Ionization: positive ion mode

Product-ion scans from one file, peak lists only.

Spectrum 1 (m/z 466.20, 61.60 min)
466.2000 / 100.0
